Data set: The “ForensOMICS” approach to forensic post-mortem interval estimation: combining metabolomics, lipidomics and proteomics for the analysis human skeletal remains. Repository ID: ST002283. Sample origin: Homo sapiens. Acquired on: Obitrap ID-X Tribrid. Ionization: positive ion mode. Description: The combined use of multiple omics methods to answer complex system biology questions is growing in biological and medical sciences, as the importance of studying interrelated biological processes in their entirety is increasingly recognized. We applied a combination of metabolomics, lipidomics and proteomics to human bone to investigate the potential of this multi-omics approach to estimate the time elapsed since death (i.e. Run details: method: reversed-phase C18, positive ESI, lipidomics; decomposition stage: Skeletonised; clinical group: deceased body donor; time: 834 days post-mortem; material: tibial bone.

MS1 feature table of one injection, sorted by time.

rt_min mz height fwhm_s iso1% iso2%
1.21 777.577 2.5e5 5 - -
1.21 735.023 2.4e5 8 - -
1.21 640.536 2.4e5 3 - -
1.21 827.589 2.4e5 3 86 -
1.21 1009.743 2.3e5 5 - -
1.21 464.374 2.3e5 6 - -
1.21 695.482 2.3e5 5 - -
1.21 568.442 2.3e5 6 - -
1.21 730.569 2.3e5 5 - -
1.21 704.543 2.2e5 11 - -
1.21 859.104 2.2e5 5 - -
1.22 788.609 3.4e5 7 51 -
1.22 524.709 3.1e5 6 - -
1.32 667.322 2.3e5 3 - -
1.34 690.546 2.2e5 5 - -
1.36 685.543 2.4e5 6 - -
1.37 901.625 2.2e5 8 - -
1.46 443.336 2.4e5 8 - -
1.47 1052.766 2.8e5 4 - -
1.48 625.729 5.4e5 6 - -
1.50 552.352 1.0e6 7 - -
1.50 581.703 9.5e5 5 - -
1.50 596.713 8.7e5 4 - -
1.50 841.523 8.6e5 7 - -
1.50 863.536 7.9e5 6 33 -
1.50 885.549 6.1e5 5 70 -
1.50 907.562 6.1e5 5 87 -
1.50 611.053 5.6e5 8 129 -
1.50 640.739 4.3e5 3 - -
1.50 655.080 3.6e5 4 77 -
1.50 930.077 3.0e5 4 - -
1.50 626.398 2.5e5 3 - -
1.50 641.073 2.4e5 3 - -
1.51 567.696 3.9e5 5 - -
1.53 797.999 1.1e6 3 - -
1.53 538.011 9.9e5 5 48 -
1.53 665.921 9.8e5 7 - -
1.53 596.378 9.4e5 5 - -
1.53 567.027 9.0e5 5 92 -
1.53 582.037 8.8e5 6 - -
